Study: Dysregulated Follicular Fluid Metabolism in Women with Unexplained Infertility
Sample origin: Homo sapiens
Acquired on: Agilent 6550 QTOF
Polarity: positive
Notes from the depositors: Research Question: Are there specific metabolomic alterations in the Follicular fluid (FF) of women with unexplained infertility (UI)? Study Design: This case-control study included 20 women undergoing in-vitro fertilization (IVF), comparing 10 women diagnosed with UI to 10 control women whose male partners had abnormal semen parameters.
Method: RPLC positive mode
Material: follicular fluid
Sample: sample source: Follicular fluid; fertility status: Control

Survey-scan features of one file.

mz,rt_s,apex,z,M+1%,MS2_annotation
127.0226,59,7.1e5,-,-,
185.0638,59,6.5e5,-,-,
142.9997,59,4.2e5,-,-,
129.9922,59,2.5e5,-,-,
107.0422,59,1.8e5,1,3,
175.0346,59,1.6e5,-,-,
172.0557,59,1.4e5,-,-,
201.0405,59,9.8e4,-,-,
177.0309,59,8.9e4,-,-,
188.0333,59,7.0e4,-,-,
115.0055,59,5.9e4,-,-,
136.0625,59,5.3e4,-,-,
116.9938,59,4.7e4,-,-,
176.0338,59,4.1e4,-,-,
158.9712,59,3.6e4,-,-,
127.5552,59,2.4e4,-,-,
107.5428,59,2.4e4,-,-,
118.9910,59,2.3e4,-,-,
233.0759,59,1.9e4,-,-,
203.0502,65,4.8e5,1,6,
135.0008,69,1.1e5,-,-,
158.9618,69,3.5e4,-,-,
283.0669,72,3.1e6,1,9,
299.0406,72,3.9e5,1,9,
419.0399,72,9.7e4,-,-,
559.1184,72,5.9e4,1,18,
819.1967,72,2.1e4,-,-,
737.0759,72,1.9e4,-,-,
261.0854,75,7.1e6,1,9,
499.1820,75,1.3e6,1,19,
277.0590,75,7.7e5,1,9,
521.1636,75,7.4e5,1,19,
543.1458,75,6.1e5,1,18,
803.2242,75,2.0e5,1,26,
781.2419,75,1.9e5,1,28,
759.2600,75,1.6e5,1,25,
601.1030,75,1.1e5,1,21,
737.2778,75,1.0e5,1,27,
341.0244,75,5.9e4,1,9,
515.1528,75,3.6e4,1,21,
537.1351,75,3.2e4,1,21,
861.1808,75,3.2e4,1,36,
659.0604,75,3.1e4,1,23,
396.1240,75,2.4e4,-,-,
157.1314,75,2.0e4,-,-,
662.1929,75,1.7e4,-,-,
136.0462,79,2.4e5,1,4,
374.1424,79,9.2e4,-,-,
239.1031,81,2.4e6,1,8,
114.0648,81,4.9e5,1,5,
477.1993,81,1.3e5,1,17,C16H37N4O8S2+
352.1606,81,1.2e5,1,15,
132.0752,81,7.8e4,1,5,
170.0895,81,3.8e4,1,12,
188.0326,81,3.2e4,1,6,
370.1710,81,3.0e4,-,-,
507.1819,81,1.9e4,1,24,
131.1158,81,1.8e4,-,-,
120.0793,85,1.9e5,1,9,C8H10N+
166.0836,85,7.9e4,1,10,
291.0681,85,3.6e4,1,17,
132.0997,85,2.7e4,1,8,
103.0529,85,2.3e4,1,9,
157.0808,85,1.9e4,-,-,
162.1104,88,2.7e6,1,7,C7H16NO3+
269.0865,88,2.7e5,1,14,
208.1515,88,4.5e4,1,10,
160.0940,88,4.1e4,1,8,
293.2396,88,3.7e4,1,15,
173.0758,88,3.4e4,1,8,
139.0710,88,2.4e4,-,-,
169.1173,88,2.3e4,1,10,
188.0677,92,1.1e5,1,13,
158.1513,92,4.1e4,-,-,
187.1030,92,3.5e4,-,-,
205.0941,92,2.6e4,1,14,
102.0900,92,2.2e4,-,-,
247.1046,96,1.1e5,1,15,
130.0844,96,1.1e5,1,7,
159.0893,96,8.0e4,-,-,
201.0993,96,7.0e4,1,13,C12H13N2O+
130.0631,96,5.3e4,1,12,
447.0526,96,2.9e4,1,19,
113.1056,96,2.7e4,-,-,
229.0942,96,2.1e4,-,-,
181.0696,100,6.6e4,1,9,
104.1059,107,1.7e6,1,5,
118.0850,112,9.8e5,1,5,
258.1066,120,4.4e4,1,11,
138.0527,125,1.3e5,1,8,
187.1415,128,1.7e5,1,10,
146.1155,134,6.3e4,1,8,
153.0636,137,4.1e4,-,-,
136.0374,137,2.5e4,1,10,
187.0909,137,2.4e4,-,-,
154.0478,137,1.8e4,1,10,
302.1922,145,5.0e4,1,19,C15H28NO5+
146.0788,145,1.9e4,-,-,
204.1204,153,1.4e6,1,9,
217.1014,156,6.3e4,1,9,
